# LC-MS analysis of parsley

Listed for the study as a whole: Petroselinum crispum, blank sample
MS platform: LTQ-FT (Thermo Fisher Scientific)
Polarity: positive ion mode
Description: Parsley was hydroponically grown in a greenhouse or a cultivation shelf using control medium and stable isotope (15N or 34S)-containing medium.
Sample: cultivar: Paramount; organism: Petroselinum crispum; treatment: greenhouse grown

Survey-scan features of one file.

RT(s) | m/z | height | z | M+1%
2267 | 439.2170 | 9.9e4 | - | -
2267 | 372.2592 | 7.4e4 | - | -
2267 | 942.4527 | 6.3e4 | - | -
2267 | 889.2226 | 6.2e4 | - | -
2267 | 372.1883 | 3.8e4 | - | -
2267 | 518.1703 | 3.7e4 | - | -
2267 | 349.1843 | 2.6e4 | - | -
2271 | 343.1749 | 1.1e5 | - | -
2271 | 445.2076 | 6.8e4 | - | -
2271 | 364.1949 | 2.6e4 | - | -
2275 | 601.2295 | 2.0e5 | - | -
2275 | 608.3312 | 1.5e5 | 1 | 25
2275 | 882.3960 | 1.3e5 | 1 | 43
2275 | 527.2521 | 1.2e5 | - | -
2275 | 545.2619 | 1.1e5 | - | -
2275 | 454.2279 | 6.7e4 | - | -
2275 | 473.2372 | 1.5e4 | - | -
2278 | 403.1977 | 4.3e4 | - | -
2278 | 519.1685 | 2.9e4 | - | -
2282 | 295.1021 | 2.0e5 | - | -
2282 | 403.1595 | 1.3e5 | - | -
2282 | 805.3123 | 1.2e5 | 1 | 49
2282 | 427.1439 | 1.2e5 | - | -
2282 | 209.1535 | 1.0e5 | - | -
2282 | 441.1154 | 1.0e5 | - | -
2282 | 393.2096 | 9.3e4 | - | -
2282 | 954.3805 | 6.5e4 | - | -
2282 | 565.2140 | 5.8e4 | - | -
2282 | 259.0810 | 5.0e4 | - | -
2282 | 387.1295 | 3.5e4 | - | -
2284 | 667.2441 | 2.0e5 | - | -
2284 | 462.1977 | 1.6e5 | 1 | 21
2284 | 673.2708 | 1.5e5 | - | -
2284 | 552.2290 | 1.2e5 | - | -
2284 | 448.2176 | 8.4e4 | - | -
2284 | 843.2631 | 4.2e4 | - | -
2284 | 425.1419 | 3.3e4 | - | -
2288 | 776.2964 | 6.2e4 | - | -
2288 | 374.1439 | 5.5e4 | - | -
2288 | 396.1840 | 1.4e4 | - | -
2291 | 716.2580 | 1.5e5 | - | -
2291 | 884.4121 | 1.1e5 | 1 | 43
2291 | 434.2024 | 7.5e4 | - | -
2291 | 876.3662 | 7.5e4 | - | -
2291 | 615.2516 | 7.2e4 | - | -
2291 | 476.2704 | 6.8e4 | - | -
2291 | 625.1764 | 6.0e4 | - | -
2291 | 492.2456 | 5.1e4 | - | -
2291 | 597.2773 | 4.8e4 | - | -
2291 | 400.2185 | 2.2e4 | - | -
2291 | 819.3303 | 1.8e4 | - | -
2294 | 465.2332 | 1.4e5 | 1 | 23
2294 | 530.2262 | 9.6e4 | - | -
2294 | 338.1054 | 7.3e4 | - | -
2294 | 1053.2690 | 6.5e4 | - | -
2294 | 270.1912 | 6.2e4 | - | -
2294 | 253.1645 | 2.3e4 | - | -
2298 | 314.1056 | 1.7e5 | - | -
2298 | 874.3529 | 1.3e5 | - | -
2298 | 462.2557 | 8.6e4 | - | -
2298 | 444.2437 | 4.1e4 | - | -
2298 | 778.3352 | 4.1e4 | - | -
2300 | 447.2225 | 2.0e5 | - | -
2300 | 796.3419 | 1.6e5 | - | -
2300 | 315.1799 | 1.0e5 | - | -
2300 | 518.2445 | 7.9e4 | - | -
2300 | 354.1758 | 7.6e4 | - | -
2300 | 524.2002 | 3.5e4 | - | -
2300 | 355.1398 | 2.8e4 | - | -
2302 | 578.2473 | 1.0e5 | - | -
2302 | 333.1908 | 8.9e4 | 1 | 22
2302 | 425.0927 | 8.3e4 | - | -
2302 | 573.2748 | 6.8e4 | - | -
2302 | 922.4857 | 4.8e4 | - | -
2302 | 366.2120 | 3.3e4 | - | -
2302 | 337.1504 | 2.7e4 | - | -
2302 | 279.1589 | 1.8e4 | - | -
2302 | 527.3059 | 1.6e4 | - | -
2302 | 225.1486 | 1.5e4 | - | -
2302 | 536.2690 | 1.4e4 | - | -
2304 | 478.1922 | 2.0e5 | 1 | 26
2304 | 627.1915 | 1.2e5 | 1 | 33
2304 | 454.2279 | 9.8e4 | - | -
2304 | 528.1917 | 7.7e4 | - | -
2304 | 644.2210 | 6.6e4 | - | -
2304 | 703.3159 | 4.2e4 | - | -
2304 | 665.3583 | 4.1e4 | - | -
2304 | 808.3589 | 3.4e4 | - | -
2308 | 611.1618 | 9.5e4 | - | -
2308 | 367.1971 | 4.4e4 | - | -
2308 | 536.1986 | 4.0e4 | - | -
2308 | 481.1705 | 3.1e4 | - | -
2308 | 437.2002 | 3.0e4 | - | -
2308 | 474.1895 | 2.4e4 | - | -
2308 | 406.2049 | 1.8e4 | - | -
2312 | 371.2065 | 2.1e5 | 1 | 19
2312 | 339.0922 | 7.3e4 | - | -
2312 | 510.2176 | 4.9e4 | - | -
2312 | 327.1071 | 3.4e4 | - | -
2312 | 461.2007 | 2.6e4 | - | -
2312 | 489.1916 | 1.9e4 | - | -
2315 | 348.2015 | 1.3e5 | - | -
2315 | 456.2083 | 9.7e4 | - | -
2315 | 561.2200 | 5.5e4 | 1 | 31
2315 | 670.2327 | 3.7e4 | - | -
2315 | 411.1840 | 2.7e4 | - | -
2319 | 423.1626 | 2.1e5 | - | -
2319 | 407.1894 | 7.0e4 | - | -
2319 | 562.2905 | 5.6e4 | - | -
2319 | 313.1654 | 4.4e4 | - | -
2319 | 351.1239 | 2.9e4 | - | -
2319 | 586.2450 | 2.6e4 | - | -
2319 | 271.0603 | 2.1e4 | - | -
2322 | 427.1224 | 6.6e4 | - | -
2322 | 497.2206 | 2.7e4 | - | -
2322 | 527.2501 | 2.2e4 | - | -
2326 | 472.1743 | 1.1e5 | - | -
2326 | 417.1752 | 6.4e4 | - | -
2326 | 341.1384 | 4.6e4 | - | -
2326 | 462.1625 | 3.5e4 | - | -
2326 | 732.3437 | 2.7e4 | - | -
2326 | 287.2214 | 1.9e4 | - | -
2330 | 484.2751 | 2.0e5 | - | -
2330 | 309.1907 | 1.8e5 | - | -
2330 | 209.1536 | 1.2e5 | - | -
2330 | 554.2442 | 5.6e4 | - | -
2330 | 380.1910 | 3.6e4 | - | -
2334 | 549.1242 | 1.2e5 | - | -
2334 | 571.2782 | 9.1e4 | - | -
2334 | 404.1548 | 6.7e4 | - | -
2334 | 667.1533 | 5.1e4 | - | -
2334 | 701.2620 | 2.9e4 | - | -
2334 | 349.2042 | 2.3e4 | - | -
2338 | 385.2433 | 1.9e5 | - | -
2338 | 354.1005 | 1.6e5 | - | -
2338 | 547.2963 | 1.6e5 | - | -
2338 | 382.2069 | 1.2e5 | - | -
2338 | 404.2272 | 1.0e5 | - | -
2338 | 365.1812 | 5.5e4 | - | -
2338 | 466.2268 | 3.2e4 | - | -
2338 | 355.1928 | 2.9e4 | - | -
2338 | 390.2213 | 1.8e4 | - | -
2343 | 482.2591 | 1.5e5 | - | -
2343 | 595.1660 | 1.2e5 | - | -
2343 | 538.2845 | 5.1e4 | - | -
2343 | 542.2459 | 3.7e4 | - | -
2343 | 259.0827 | 2.9e4 | - | -
2343 | 364.1962 | 2.7e4 | - | -
2343 | 489.1998 | 2.4e4 | - | -
2347 | 284.1702 | 1.3e5 | - | -
2347 | 354.1756 | 7.8e4 | - | -
2347 | 450.1965 | 5.7e4 | - | -
2347 | 451.1219 | 5.0e4 | - | -
2347 | 363.1648 | 4.3e4 | - | -
2347 | 337.1505 | 4.2e4 | - | -
2347 | 447.2224 | 3.4e4 | - | -
2347 | 267.1432 | 3.2e4 | - | -
2347 | 507.2077 | 2.9e4 | - | -
2347 | 476.1777 | 2.8e4 | - | -
2351 | 372.2057 | 1.5e5 | 1 | 23
2351 | 389.2172 | 1.1e5 | - | -
2351 | 521.2598 | 9.9e4 | - | -
2351 | 309.1362 | 8.3e4 | - | -
2351 | 501.1610 | 6.0e4 | - | -
2351 | 522.2223 | 6.0e4 | - | -
2351 | 456.2436 | 5.0e4 | - | -
2351 | 566.2087 | 4.6e4 | - | -
2351 | 570.2180 | 3.2e4 | - | -
2355 | 638.3593 | 2.2e5 | - | -
2355 | 462.1416 | 1.9e5 | - | -
2355 | 726.4121 | 1.8e5 | - | -
2355 | 453.2097 | 1.3e5 | - | -
2355 | 536.2730 | 9.1e4 | - | -
2355 | 315.1803 | 8.1e4 | - | -
2355 | 561.2183 | 6.6e4 | - | -
2355 | 574.2523 | 5.7e4 | - | -
2355 | 536.1979 | 5.3e4 | - | -
2355 | 365.1041 | 4.8e4 | - | -
2355 | 291.1253 | 4.1e4 | - | -
2359 | 498.1541 | 1.7e5 | 1 | 27
2359 | 371.2267 | 1.6e5 | - | -
2359 | 460.3109 | 1.4e5 | - | -
2359 | 483.2821 | 1.2e5 | - | -
2359 | 409.1829 | 4.5e4 | - | -
2364 | 416.2119 | 4.9e4 | - | -
2364 | 491.2124 | 4.6e4 | - | -
2364 | 358.1320 | 4.5e4 | - | -
2364 | 438.1965 | 3.7e4 | - | -
2364 | 374.1450 | 2.9e4 | - | -
2364 | 390.1405 | 2.9e4 | - | -
2364 | 373.1126 | 2.9e4 | - | -
2364 | 610.2366 | 2.5e4 | - | -
2364 | 223.0633 | 2.4e4 | - | -
2364 | 240.0900 | 2.4e4 | - | -
2364 | 421.1701 | 1.9e4 | - | -
2368 | 535.1078 | 1.7e5 | 1 | 26
2368 | 521.2011 | 6.6e4 | - | -
2368 | 714.1890 | 6.0e4 | - | -
2368 | 556.2394 | 5.2e4 | - | -
2368 | 622.2789 | 4.1e4 | - | -
2368 | 450.1615 | 3.8e4 | - | -
2368 | 611.2420 | 3.6e4 | - | -
2368 | 488.2680 | 2.9e4 | - | -
2368 | 506.2845 | 2.4e4 | - | -
2368 | 390.1753 | 1.8e4 | - | -
2372 | 422.2014 | 7.7e4 | - | -
2372 | 468.1430 | 3.7e4 | - | -
2374 | 859.2134 | 1.6e5 | 1 | 41
2374 | 813.2092 | 8.2e4 | - | -
2374 | 626.2841 | 2.8e4 | - | -
2374 | 243.1228 | 2.6e4 | - | -
2374 | 555.3368 | 2.2e4 | - | -
2374 | 549.2572 | 1.9e4 | - | -
2374 | 392.2848 | 1.5e4 | - | -
2376 | 404.2277 | 2.0e5 | 1 | 19
2376 | 790.4220 | 1.6e5 | - | -
2376 | 631.2606 | 1.1e5 | - | -
2376 | 613.2505 | 1.0e5 | 1 | 38
2376 | 442.2643 | 9.7e4 | - | -
2376 | 648.2862 | 9.4e4 | - | -
2376 | 786.4102 | 9.2e4 | - | -
2376 | 369.1903 | 8.4e4 | - | -
2376 | 519.2427 | 8.3e4 | - | -
2376 | 562.2703 | 7.3e4 | - | -
2376 | 225.1485 | 5.6e4 | - | -
2376 | 435.1636 | 5.3e4 | - | -
2376 | 604.2984 | 5.3e4 | - | -
2376 | 207.1377 | 5.2e4 | - | -
2376 | 397.2077 | 3.2e4 | - | -
2376 | 419.1869 | 2.9e4 | - | -
2379 | 866.4393 | 1.3e5 | - | -
2379 | 681.1658 | 1.1e5 | 1 | 28
2379 | 445.2069 | 9.0e4 | 1 | 21
2379 | 339.0922 | 7.4e4 | - | -
2379 | 606.3147 | 7.3e4 | - | -
2379 | 483.1970 | 4.4e4 | - | -
2379 | 472.2393 | 3.6e4 | - | -
2379 | 410.1657 | 3.5e4 | - | -
2379 | 480.1698 | 2.9e4 | - | -
2379 | 207.0860 | 2.6e4 | - | -
2379 | 456.2085 | 2.6e4 | - | -
2379 | 265.1429 | 1.8e4 | - | -
2379 | 484.2062 | 1.5e4 | - | -
2382 | 625.1761 | 1.2e5 | - | -
2382 | 295.1022 | 5.5e4 | - | -
2382 | 501.1724 | 4.7e4 | - | -
2382 | 546.2170 | 4.0e4 | - | -
2382 | 366.2119 | 3.2e4 | - | -
2382 | 393.1404 | 2.8e4 | - | -
2382 | 431.1550 | 2.8e4 | - | -
2386 | 550.1761 | 2.2e5 | 1 | 30
2386 | 479.2111 | 1.3e5 | - | -
2386 | 549.1243 | 6.8e4 | - | -
2386 | 465.2327 | 6.6e4 | - | -
2386 | 309.1909 | 5.2e4 | - | -
2386 | 569.2799 | 4.9e4 | - | -
2386 | 326.2171 | 3.6e4 | - | -
2386 | 533.1519 | 3.6e4 | - | -
2386 | 515.1402 | 3.3e4 | - | -
2386 | 418.2465 | 2.5e4 | - | -
2386 | 492.2421 | 2.1e4 | - | -
2386 | 207.1587 | 1.1e4 | - | -
2391 | 379.1756 | 1.1e5 | - | -
2391 | 425.0925 | 8.8e4 | - | -
2391 | 499.2387 | 6.4e4 | 1 | 23
2391 | 667.1481 | 6.0e4 | - | -
2391 | 478.2278 | 5.6e4 | - | -
2391 | 516.2652 | 2.8e4 | - | -
2391 | 451.1227 | 2.0e4 | - | -
2395 | 395.1495 | 1.3e5 | - | -
2395 | 496.2381 | 7.8e4 | - | -
2395 | 452.2148 | 5.8e4 | - | -
2395 | 536.3266 | 2.3e4 | - | -
2395 | 372.2227 | 2.2e4 | - | -
2398 | 679.2227 | 2.0e5 | 1 | 36
2398 | 500.1711 | 1.5e5 | - | -
2398 | 451.2156 | 9.2e4 | - | -
2398 | 517.1977 | 5.8e4 | - | -
2398 | 483.1311 | 4.0e4 | - | -
2398 | 470.2576 | 3.1e4 | - | -
2402 | 591.3207 | 1.3e5 | - | -
2402 | 636.3805 | 1.2e5 | - | -
2402 | 629.2781 | 1.1e5 | - | -
2402 | 297.1907 | 1.1e5 | - | -
2402 | 536.1794 | 9.0e4 | - | -
2402 | 714.2603 | 8.7e4 | 1 | 34
2402 | 342.2484 | 3.7e4 | - | -
2402 | 321.0815 | 2.2e4 | - | -
2406 | 352.1600 | 1.6e5 | - | -
2406 | 717.2790 | 3.9e4 | - | -
2406 | 346.1492 | 2.8e4 | - | -
2406 | 271.0599 | 1.6e4 | - | -
2409 | 522.2181 | 1.9e5 | 1 | 23
2409 | 441.2326 | 9.8e4 | - | -
2409 | 340.1031 | 6.6e4 | - | -
2409 | 565.1192 | 6.3e4 | - | -
2409 | 476.2101 | 4.6e4 | - | -
2409 | 227.1643 | 4.2e4 | - | -
2409 | 485.1284 | 3.5e4 | - | -
2409 | 752.3134 | 3.0e4 | - | -
2409 | 651.2475 | 1.8e4 | - | -
2409 | 387.1276 | 1.6e4 | - | -
2409 | 565.2519 | 1.4e4 | - | -
2413 | 406.2432 | 2.2e5 | - | -
2413 | 682.3858 | 1.3e5 | - | -
2413 | 517.2288 | 5.7e4 | - | -
2413 | 443.2972 | 4.8e4 | - | -
2413 | 431.1548 | 4.5e4 | - | -
2413 | 466.1900 | 2.6e4 | - | -
2413 | 436.2191 | 2.5e4 | - | -
2413 | 801.2272 | 2.2e4 | - | -
2415 | 631.2592 | 9.9e4 | 1 | 32
2415 | 580.3004 | 5.6e4 | - | -
2415 | 356.1922 | 4.6e4 | - | -
2415 | 521.2578 | 1.6e4 | - | -
2418 | 447.2223 | 1.0e5 | - | -
2418 | 272.1125 | 5.8e4 | - | -
2418 | 613.2509 | 5.2e4 | - | -
2418 | 404.2273 | 5.0e4 | - | -
2418 | 501.1722 | 4.2e4 | - | -
2418 | 784.1622 | 4.0e4 | - | -
2418 | 427.0859 | 3.2e4 | - | -
2418 | 285.1696 | 2.9e4 | - | -
2418 | 511.2380 | 2.2e4 | - | -
2418 | 315.1794 | 1.9e4 | - | -
2421 | 570.2166 | 3.9e4 | - | -
2421 | 599.1594 | 3.8e4 | - | -
2425 | 504.3375 | 1.8e5 | - | -
2425 | 400.2177 | 1.8e5 | 1 | 16
2425 | 497.2362 | 1.4e5 | - | -
2425 | 364.1969 | 2.9e4 | - | -
2428 | 398.2018 | 9.1e4 | - | -
2428 | 813.2124 | 7.2e4 | - | -
2428 | 508.2064 | 6.4e4 | - | -
2428 | 219.1226 | 2.1e4 | - | -
2428 | 333.1189 | 2.0e4 | - | -
2428 | 381.1749 | 1.9e4 | - | -
2428 | 331.0846 | 1.9e4 | - | -
2428 | 456.2433 | 1.2e4 | - | -
2428 | 172.1696 | 1.2e4 | - | -
2431 | 499.2380 | 1.7e5 | 1 | 20
2431 | 627.1549 | 9.9e4 | - | -
2431 | 353.1620 | 9.3e4 | - | -
2431 | 621.1806 | 8.9e4 | 1 | 38
2431 | 516.2647 | 4.8e4 | - | -
2431 | 390.1391 | 4.2e4 | - | -
2431 | 335.1515 | 3.8e4 | - | -
2431 | 612.2506 | 3.1e4 | - | -
2431 | 532.2947 | 2.3e4 | - | -
2431 | 535.1762 | 2.1e4 | - | -
2431 | 205.1435 | 2.1e4 | - | -
2434 | 571.2224 | 1.6e5 | 1 | 25
2434 | 384.2229 | 1.0e5 | - | -
2434 | 588.2491 | 7.0e4 | - | -
2434 | 409.1287 | 5.4e4 | - | -
2434 | 430.1336 | 3.8e4 | - | -
2434 | 393.1551 | 3.6e4 | - | -
2434 | 420.1856 | 2.5e4 | - | -
2434 | 507.2081 | 2.3e4 | - | -
2438 | 415.2535 | 1.3e5 | - | -
2438 | 404.1187 | 8.2e4 | - | -
2438 | 562.1757 | 6.2e4 | - | -
2438 | 468.2101 | 5.7e4 | - | -
2438 | 538.2139 | 5.6e4 | - | -
2438 | 460.2384 | 5.5e4 | - | -
2438 | 503.1899 | 4.9e4 | - | -
2438 | 453.2100 | 4.6e4 | - | -
2438 | 668.2735 | 3.5e4 | - | -
2438 | 414.1944 | 3.1e4 | - | -
2438 | 651.2497 | 2.5e4 | - | -
2438 | 491.1818 | 2.4e4 | - | -
2441 | 594.3687 | 1.8e5 | 1 | 26
2441 | 341.1381 | 1.6e5 | - | -
2441 | 433.1694 | 5.6e4 | - | -
2441 | 460.3083 | 5.4e4 | - | -
2441 | 609.2026 | 4.7e4 | - | -
2441 | 606.2982 | 4.3e4 | - | -
2441 | 448.2555 | 3.7e4 | - | -
2441 | 359.1680 | 3.7e4 | - | -
2441 | 373.1267 | 2.5e4 | - | -
2441 | 498.1548 | 2.3e4 | - | -
2441 | 381.0452 | 1.7e4 | - | -
2444 | 757.2193 | 1.2e5 | - | -
2444 | 491.2227 | 3.2e4 | - | -
2444 | 620.2188 | 2.0e4 | - | -
2444 | 198.1853 | 1.8e4 | - | -
2447 | 447.2224 | 7.6e4 | - | -
2447 | 434.2006 | 6.8e4 | - | -
2447 | 333.1524 | 2.7e4 | - | -
2447 | 509.2221 | 1.8e4 | - | -
2447 | 238.0927 | 1.7e4 | - | -
2447 | 408.2232 | 1.6e4 | - | -
2447 | 537.2013 | 1.3e4 | - | -
2451 | 311.1698 | 1.2e5 | - | -
2451 | 356.2276 | 1.0e5 | - | -
2451 | 349.1253 | 4.9e4 | - | -
2451 | 494.1674 | 3.3e4 | - | -
2451 | 580.3533 | 3.1e4 | - | -
2451 | 227.1637 | 1.8e4 | - | -
2455 | 345.1549 | 3.8e4 | - | -
